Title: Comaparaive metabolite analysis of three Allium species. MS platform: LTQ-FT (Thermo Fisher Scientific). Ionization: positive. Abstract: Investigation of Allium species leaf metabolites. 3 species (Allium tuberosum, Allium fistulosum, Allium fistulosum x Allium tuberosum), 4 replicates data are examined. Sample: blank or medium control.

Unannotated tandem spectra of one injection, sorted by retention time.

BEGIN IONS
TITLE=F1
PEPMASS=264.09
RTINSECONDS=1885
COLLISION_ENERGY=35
235.86 6
246.20 11
249.02 100
END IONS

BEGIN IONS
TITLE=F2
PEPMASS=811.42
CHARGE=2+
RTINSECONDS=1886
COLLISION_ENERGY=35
666.02 12
679.85 29
680.56 27
722.58 11
736.60 100
737.63 15
788.14 16
789.01 5
793.35 6
801.70 6
1065.37 8
1164.52 17
1165.52 10
1221.60 5
END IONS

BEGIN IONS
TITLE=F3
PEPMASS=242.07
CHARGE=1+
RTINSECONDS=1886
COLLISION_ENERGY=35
93.03 13
108.89 13
127.36 13
130.21 31
148.18 11
157.15 36
168.12 17
169.24 13
175.92 11
183.95 28
185.87 17
193.36 11
196.27 21
199.22 39
201.06 67
204.02 41
205.54 24
206.21 16
210.13 12
214.15 58
218.71 84
220.29 29
221.44 65
222.12 24
223.98 100
224.80 27
233.28 51
233.98 26
END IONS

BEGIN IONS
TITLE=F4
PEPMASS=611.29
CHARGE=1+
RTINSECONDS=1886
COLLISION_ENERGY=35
195.07 11
196.11 7
236.09 6
365.19 5
366.22 11
368.24 5
369.24 10
397.23 42
398.25 100
399.25 17
436.15 6
437.17 15
448.18 42
449.21 97
450.33 20
578.26 29
579.23 9
593.17 7
END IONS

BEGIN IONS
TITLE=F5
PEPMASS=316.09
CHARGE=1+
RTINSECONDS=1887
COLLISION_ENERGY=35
173.15 14
185.12 9
214.25 10
218.71 18
228.00 14
242.21 12
251.10 9
260.39 31
261.07 49
264.73 10
270.06 29
272.54 48
273.42 46
274.22 34
274.94 94
279.07 16
279.77 15
286.09 11
287.41 28
288.18 20
293.11 35
297.12 44
298.25 100
299.94 63
300.82 21
306.91 50
308.22 21
308.89 10
END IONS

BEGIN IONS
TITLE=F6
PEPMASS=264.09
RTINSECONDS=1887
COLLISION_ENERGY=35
235.83 5
246.22 7
249.01 100
END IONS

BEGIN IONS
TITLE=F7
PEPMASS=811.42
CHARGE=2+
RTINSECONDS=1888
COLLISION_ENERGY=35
665.79 6
666.62 5
680.09 45
680.95 9
722.72 12
736.59 100
737.52 19
787.84 8
788.64 10
793.20 5
794.00 6
802.04 5
994.45 5
1065.48 6
1164.59 15
1165.63 11
1221.55 6
1222.59 4
END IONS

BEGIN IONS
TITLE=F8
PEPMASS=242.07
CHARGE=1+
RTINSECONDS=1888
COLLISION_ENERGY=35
87.93 10
95.24 10
135.13 19
142.88 38
143.98 10
146.27 17
148.29 22
158.23 18
171.97 22
184.37 13
185.17 14
195.01 10
198.14 14
199.01 32
200.15 26
201.07 91
204.05 68
206.17 22
214.09 42
220.83 44
221.65 44
223.26 43
224.05 100
225.14 19
228.13 17
229.91 34
234.17 29
240.44 19
END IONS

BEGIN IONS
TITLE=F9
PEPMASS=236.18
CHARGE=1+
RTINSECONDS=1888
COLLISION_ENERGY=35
86.08 67
87.11 36
151.17 8
166.11 100
END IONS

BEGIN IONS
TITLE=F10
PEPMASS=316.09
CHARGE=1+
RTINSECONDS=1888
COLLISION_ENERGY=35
114.16 15
122.30 19
134.87 16
172.27 15
232.23 21
238.34 23
241.14 17
245.09 15
246.21 47
252.16 21
256.27 22
257.30 17
260.97 80
265.19 14
270.08 58
273.10 100
274.25 16
275.03 20
280.16 31
284.22 30
286.18 22
288.01 80
289.53 16
290.94 21
297.07 49
298.20 94
299.50 62
300.47 50
END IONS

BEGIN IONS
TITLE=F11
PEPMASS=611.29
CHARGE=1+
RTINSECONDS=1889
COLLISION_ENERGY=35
195.07 13
196.09 4
236.17 5
237.19 7
365.20 5
366.23 11
368.23 6
369.20 8
397.19 42
398.22 81
399.35 16
436.03 6
437.16 13
448.14 37
449.21 100
450.31 25
578.22 27
579.20 11
593.31 5
END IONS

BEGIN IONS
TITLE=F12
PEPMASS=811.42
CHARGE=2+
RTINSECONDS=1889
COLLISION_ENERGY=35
666.07 13
680.11 51
681.05 9
722.61 13
727.69 5
736.60 100
737.49 21
787.86 13
788.64 15
793.17 8
801.74 7
1065.47 8
1066.53 5
1164.56 18
1165.58 10
1221.58 7
1222.61 4
END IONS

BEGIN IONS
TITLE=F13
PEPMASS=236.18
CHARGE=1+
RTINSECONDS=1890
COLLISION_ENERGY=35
86.10 69
87.08 40
151.13 9
166.06 100
END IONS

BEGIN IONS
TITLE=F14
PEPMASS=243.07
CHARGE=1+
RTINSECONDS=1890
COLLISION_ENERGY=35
88.27 12
101.90 9
130.23 10
131.42 6
133.33 7
143.37 14
167.15 8
172.73 8
183.06 6
186.06 17
196.92 17
201.19 15
202.02 13
207.17 14
212.01 12
213.02 8
215.12 19
222.35 59
223.01 8
225.19 100
226.17 10
227.96 25
229.91 10
230.87 8
234.27 8
235.22 82
236.05 6
242.97 15
END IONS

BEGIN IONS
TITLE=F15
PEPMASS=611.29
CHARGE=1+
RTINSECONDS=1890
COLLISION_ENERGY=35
195.04 14
196.20 6
236.07 6
237.25 4
365.21 7
366.19 13
368.13 5
369.20 8
397.28 45
398.23 100
399.28 20
436.42 8
437.21 13
448.24 40
449.19 95
450.29 19
578.32 27
579.36 10
593.24 7
END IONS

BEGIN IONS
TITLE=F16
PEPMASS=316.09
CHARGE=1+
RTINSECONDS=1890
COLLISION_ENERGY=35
105.86 22
114.28 8
147.24 10
177.31 13
198.50 14
204.82 35
243.21 21
255.18 33
257.88 12
260.96 63
270.08 20
272.03 9
272.96 100
274.29 12
275.02 21
279.11 9
283.00 18
284.28 8
287.28 29
288.14 44
292.58 11
295.41 32
296.02 9
297.33 68
298.17 85
299.09 23
300.20 45
308.00 9
END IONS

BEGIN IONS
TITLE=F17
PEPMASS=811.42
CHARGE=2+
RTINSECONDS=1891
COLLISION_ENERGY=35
666.04 13
680.10 45
680.98 9
722.35 7
723.09 8
736.57 100
737.50 20
788.14 17
793.27 6
801.77 5
1065.49 7
1164.49 17
1165.59 11
1221.51 5
1222.51 6
END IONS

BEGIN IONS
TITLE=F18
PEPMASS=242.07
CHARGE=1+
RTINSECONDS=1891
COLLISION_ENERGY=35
81.13 14
96.18 20
125.01 12
130.14 15
135.12 14
136.29 12
167.09 17
171.21 35
177.14 12
182.23 15
183.10 30
198.23 14
199.09 15
200.95 100
204.18 26
206.13 35
210.51 14
211.23 17
213.97 19
219.00 13
220.23 24
221.57 54
223.10 60
224.10 48
224.98 10
227.98 14
232.79 30
234.22 24
END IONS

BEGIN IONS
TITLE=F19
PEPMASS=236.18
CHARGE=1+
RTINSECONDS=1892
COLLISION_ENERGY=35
86.09 65
87.10 38
151.07 9
166.07 100
END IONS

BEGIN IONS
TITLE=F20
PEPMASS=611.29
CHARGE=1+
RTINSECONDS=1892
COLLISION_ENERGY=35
195.13 14
196.16 5
236.14 7
237.19 5
365.32 8
366.20 12
368.22 5
369.18 13
397.23 38
398.23 91
399.27 24
436.31 8
437.27 13
448.17 43
449.18 100
450.23 22
578.27 30
579.26 10
592.43 5
593.34 6
END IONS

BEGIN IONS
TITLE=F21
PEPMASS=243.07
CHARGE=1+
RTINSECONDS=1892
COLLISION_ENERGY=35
102.30 9
105.20 8
130.03 4
135.19 6
137.04 5
144.34 5
157.02 8
159.05 11
173.10 6
183.37 5
187.35 19
197.26 14
200.10 10
201.09 11
202.11 42
211.10 9
214.25 7
215.21 15
220.94 10
222.33 42
223.17 8
225.16 73
227.69 9
231.05 5
233.64 6
234.55 5
235.38 100
242.73 7
END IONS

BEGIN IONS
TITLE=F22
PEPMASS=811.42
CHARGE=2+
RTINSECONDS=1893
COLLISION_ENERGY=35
308.18 5
666.17 22
679.91 46
680.52 41
681.46 5
722.68 19
723.54 8
728.33 4
736.32 69
737.03 100
737.96 6
787.81 10
788.49 20
793.32 14
801.77 9
994.39 6
1065.42 9
1066.54 7
1164.54 24
1165.49 14
1166.61 5
1221.50 7
1222.57 8
END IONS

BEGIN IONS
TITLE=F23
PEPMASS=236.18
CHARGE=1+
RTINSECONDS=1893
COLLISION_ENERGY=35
86.10 69
87.21 39
151.18 8
166.15 100
END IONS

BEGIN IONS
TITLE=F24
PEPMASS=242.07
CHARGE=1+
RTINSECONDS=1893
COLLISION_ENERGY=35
102.30 53
122.23 16
148.23 16
155.34 19
163.27 38
168.04 22
172.22 29
176.91 20
178.15 48
184.17 23
185.10 21
186.16 11
199.07 34
200.87 100
204.02 19
205.11 23
205.93 49
210.07 13
214.20 28
218.82 16
221.33 91
223.25 39
224.25 93
225.24 14
227.26 22
231.48 16
232.52 17
233.17 33
END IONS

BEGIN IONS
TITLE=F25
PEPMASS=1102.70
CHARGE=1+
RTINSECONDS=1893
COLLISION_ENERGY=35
339.18 7
372.33 5
391.33 5
485.40 21
486.33 21
487.37 6
504.21 6
505.13 5
607.46 9
608.47 4
647.38 23
648.42 36
665.31 85
666.41 100
746.35 6
747.52 5
892.37 14
893.45 7
1044.49 32
1083.71 10
1084.62 57
END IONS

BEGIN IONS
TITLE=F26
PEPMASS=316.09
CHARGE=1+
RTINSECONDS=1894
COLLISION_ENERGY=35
177.12 13
208.86 13
212.35 14
218.14 13
227.19 12
242.13 13
255.20 15
260.09 36
261.13 73
270.13 24
272.20 22
273.11 100
274.17 41
274.87 23
279.52 13
280.13 12
283.24 13
284.13 20
288.20 70
294.11 15
294.84 32
297.29 57
298.33 71
300.28 15
301.23 12
304.93 11
306.80 22
308.48 13
END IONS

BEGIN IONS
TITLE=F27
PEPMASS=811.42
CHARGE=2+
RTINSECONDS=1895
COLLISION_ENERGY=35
308.17 4
666.02 15
667.00 6
671.63 4
679.76 46
680.54 63
681.38 5
722.60 28
723.43 6
727.71 7
736.32 98
736.92 100
737.61 39
788.13 36
789.16 11
793.18 11
793.93 8
801.65 12
994.46 7
995.46 5
1065.49 12
1066.51 7
1164.52 29
1165.53 19
1166.56 7
1221.55 13
1222.59 10
END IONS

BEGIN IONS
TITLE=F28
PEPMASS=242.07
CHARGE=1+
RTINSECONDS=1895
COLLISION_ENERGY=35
73.33 7
123.11 8
126.21 8
135.16 9
157.17 13
167.11 8
168.41 8
171.11 7
184.09 23
196.15 10
197.14 14
198.18 10
199.23 16
200.16 13
200.99 67
204.15 19
206.08 23
209.99 25
211.94 7
213.07 8
214.04 25
221.32 39
224.14 100
225.12 28
232.54 10
233.38 40
234.47 66
241.91 13
END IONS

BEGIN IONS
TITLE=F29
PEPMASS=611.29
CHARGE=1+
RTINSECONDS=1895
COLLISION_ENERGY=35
195.09 15
196.11 6
236.12 5
365.30 7
366.24 13
368.23 6
369.18 10
397.22 42
398.23 99
399.21 15
436.23 7
437.18 12
448.21 44
449.21 100
450.20 20
578.31 31
579.26 10
592.52 5
593.17 7
END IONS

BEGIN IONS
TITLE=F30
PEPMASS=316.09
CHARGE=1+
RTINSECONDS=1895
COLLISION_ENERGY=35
157.12 11
158.42 6
184.41 7
187.30 22
188.35 7
190.16 7
216.40 7
221.98 30
241.25 14
250.23 16
261.06 100
269.03 7
270.00 43
272.53 31
273.22 52
274.07 7
274.86 27
277.97 7
279.11 7
287.88 44
289.95 7
292.98 43
295.05 15
297.18 56
298.30 89
300.06 31
301.56 7
308.60 21
END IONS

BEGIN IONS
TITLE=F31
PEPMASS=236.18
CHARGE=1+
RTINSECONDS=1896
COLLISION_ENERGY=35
86.10 62
87.18 32
151.14 9
166.20 100
221.09 4
END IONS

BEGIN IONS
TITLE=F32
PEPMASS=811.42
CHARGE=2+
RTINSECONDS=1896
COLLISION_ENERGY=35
665.86 10
666.63 5
680.11 54
681.09 7
722.56 12
727.61 4
736.60 100
737.51 17
788.08 18
793.54 8
802.04 5
1065.52 8
1066.49 4
1164.51 17
1165.54 12
1221.56 6
1222.64 5
END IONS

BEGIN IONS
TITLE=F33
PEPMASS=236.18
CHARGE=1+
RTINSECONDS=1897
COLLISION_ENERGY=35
86.08 73
87.11 36
151.17 9
166.06 100
END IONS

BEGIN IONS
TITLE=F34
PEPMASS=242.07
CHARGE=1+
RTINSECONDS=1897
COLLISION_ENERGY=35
95.25 8
102.35 10
116.17 6
149.98 5
157.01 11
158.28 6
167.27 7
185.22 6
196.27 7
197.98 10
199.09 10
201.05 100
204.07 29
205.18 6
206.33 20
211.97 14
214.11 13
215.02 8
219.09 8
221.50 21
223.10 23
224.22 33
225.08 21
229.36 32
232.46 26
233.15 22
234.12 12
234.89 6
END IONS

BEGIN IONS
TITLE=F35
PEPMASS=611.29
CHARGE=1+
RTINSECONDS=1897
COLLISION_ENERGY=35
195.06 14
196.14 7
236.12 5
237.24 4
365.24 6
366.25 10
367.18 4
368.17 5
369.31 10
397.21 40
398.26 96
399.29 15
436.23 7
437.15 12
448.18 39
449.22 100
450.22 19
578.25 33
579.24 10
592.43 5
593.27 6
END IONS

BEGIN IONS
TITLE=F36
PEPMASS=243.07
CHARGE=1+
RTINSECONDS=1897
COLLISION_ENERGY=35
76.85 4
159.16 5
161.04 6
171.33 5
180.91 5
183.11 9
187.28 15
189.19 6
192.13 5
193.30 8
199.10 27
200.04 18
200.82 23
201.99 18
207.10 18
212.01 21
214.80 9
221.64 16
222.69 46
224.95 78
226.28 25
227.07 12
228.02 6
230.10 7
231.23 7
234.00 35
235.23 100
236.16 22
END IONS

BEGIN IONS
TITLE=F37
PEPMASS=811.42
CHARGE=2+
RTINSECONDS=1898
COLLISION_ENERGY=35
666.12 22
679.87 50
680.55 46
681.43 4
722.64 20
727.74 8
728.65 4
736.34 100
737.08 88
737.93 5
787.91 21
788.55 16
793.23 11
794.12 9
801.71 9
994.43 5
1065.44 13
1066.42 7
1164.52 28
1165.52 15
1166.52 6
1221.62 11
1222.52 8
END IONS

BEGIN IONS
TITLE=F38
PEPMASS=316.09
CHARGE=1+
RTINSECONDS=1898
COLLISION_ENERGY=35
114.06 8
174.08 10
203.11 8
212.96 13
219.28 8
231.36 13
245.28 18
255.25 15
256.27 18
258.70 23
261.03 100
270.19 12
272.17 25
273.18 47
274.13 15
275.07 23
279.21 36
280.26 15
283.34 8
284.51 8
287.51 13
288.22 16
292.79 9
297.07 14
298.18 38
299.98 38
301.01 19
301.73 8
END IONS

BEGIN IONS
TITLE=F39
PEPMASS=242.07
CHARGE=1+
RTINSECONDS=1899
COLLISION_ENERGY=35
102.39 11
113.18 7
118.18 7
119.20 9
122.37 17
130.20 29
157.07 28
167.93 8
185.08 23
186.08 20
197.37 16
198.16 7
199.07 7
200.94 100
204.09 25
206.11 25
211.54 6
213.33 19
213.97 9
216.18 10
221.40 47
222.51 18
224.15 55
226.12 7
227.39 15
230.31 8
233.06 5
233.91 20
END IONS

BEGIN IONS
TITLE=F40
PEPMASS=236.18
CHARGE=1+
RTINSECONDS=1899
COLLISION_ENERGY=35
86.10 60
87.11 32
151.10 10
166.09 100
END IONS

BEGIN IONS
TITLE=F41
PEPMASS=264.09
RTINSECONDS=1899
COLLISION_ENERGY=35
235.95 4
246.29 9
248.99 100
END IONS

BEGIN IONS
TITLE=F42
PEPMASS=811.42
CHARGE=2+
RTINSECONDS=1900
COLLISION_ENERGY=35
666.15 14
679.90 31
680.55 23
722.61 13
736.58 100
737.46 21
788.12 16
789.02 5
793.47 7
801.66 6
994.49 5
1065.54 7
1164.55 18
1165.55 9
1166.60 4
1221.57 7
1222.58 4
END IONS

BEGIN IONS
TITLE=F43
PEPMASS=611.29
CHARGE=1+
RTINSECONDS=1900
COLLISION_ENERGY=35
195.14 12
196.13 6
236.16 6
237.17 5
365.22 4
366.30 12
367.22 5
368.20 5
369.24 10
397.25 45
398.26 87
399.32 17
436.35 7
437.11 10
448.19 38
449.22 100
450.30 23
578.32 24
579.31 10
593.31 7
END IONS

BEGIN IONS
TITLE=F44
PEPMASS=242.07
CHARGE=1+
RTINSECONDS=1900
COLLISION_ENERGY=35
88.15 11
95.12 11
125.13 7
129.04 10
144.20 7
149.97 9
154.42 10
157.12 7
163.12 10
168.11 11
178.21 8
181.94 8
185.18 6
186.16 13
195.98 12
199.19 27
200.86 100
206.11 13
210.03 7
214.09 49
221.08 20
221.70 24
222.87 15
224.17 24
225.06 18
233.71 7
234.63 7
241.79 26
END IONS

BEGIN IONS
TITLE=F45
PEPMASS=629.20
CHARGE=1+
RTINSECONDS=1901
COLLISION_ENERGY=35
223.05 25
224.07 15
267.31 14
355.09 27
356.10 41
371.06 66
372.03 41
429.00 10
445.05 22
445.92 14
498.00 19
531.26 12
533.61 14
542.68 43
548.89 100
567.96 24
573.35 65
574.00 10
575.44 10
579.45 56
580.09 23
583.04 20
593.01 25
593.86 27
609.77 13
611.14 18
613.73 36
617.14 20
END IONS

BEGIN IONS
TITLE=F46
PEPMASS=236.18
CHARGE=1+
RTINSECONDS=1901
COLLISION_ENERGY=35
86.11 64
87.10 35
151.03 8
166.17 100
END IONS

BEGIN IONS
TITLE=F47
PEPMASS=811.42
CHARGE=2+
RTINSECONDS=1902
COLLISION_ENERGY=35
308.30 5
666.05 18
680.09 71
681.03 13
722.59 17
727.74 9
736.31 90
737.04 100
737.89 8
788.08 32
789.12 8
793.19 15
793.88 4
801.69 8
994.56 5
1065.46 10
1066.50 5
1164.56 26
1165.58 16
1166.55 5
1221.56 10
1222.58 8
END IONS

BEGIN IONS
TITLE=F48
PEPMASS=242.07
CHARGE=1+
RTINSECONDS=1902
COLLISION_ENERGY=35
81.06 9
88.20 16
102.27 14
144.09 35
167.00 12
168.17 8
170.27 16
172.27 12
177.60 8
184.28 10
185.38 8
186.35 12
188.04 9
195.97 19
200.97 84
204.08 23
206.13 91
212.18 9
214.13 39
220.91 7
222.20 72
223.37 24
224.19 100
225.08 26
227.60 15
229.98 20
233.14 50
234.27 13
END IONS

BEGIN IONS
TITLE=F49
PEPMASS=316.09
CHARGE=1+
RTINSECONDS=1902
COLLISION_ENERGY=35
135.25 16
178.31 28
223.61 42
237.17 15
242.51 14
254.21 17
256.34 33
260.36 27
261.08 84
270.20 60
273.08 25
273.90 15
275.12 42
278.75 23
279.57 28
280.57 18
284.18 16
287.65 39
288.50 18
294.61 58
297.38 70
298.30 100
299.80 22
300.40 19
301.22 16
305.10 19
308.68 15
313.68 20
END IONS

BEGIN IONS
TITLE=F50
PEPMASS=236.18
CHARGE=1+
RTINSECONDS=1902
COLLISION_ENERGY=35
86.13 63
87.21 33
151.15 7
166.07 100
END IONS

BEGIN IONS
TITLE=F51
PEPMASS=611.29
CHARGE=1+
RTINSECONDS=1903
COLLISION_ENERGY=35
195.07 12
196.13 5
236.12 6
237.23 5
365.28 9
366.22 11
368.20 6
369.21 11
397.22 44
398.23 97
399.24 18
436.18 6
437.15 13
448.19 41
449.21 100
450.18 18
578.20 30
579.23 8
593.22 6
END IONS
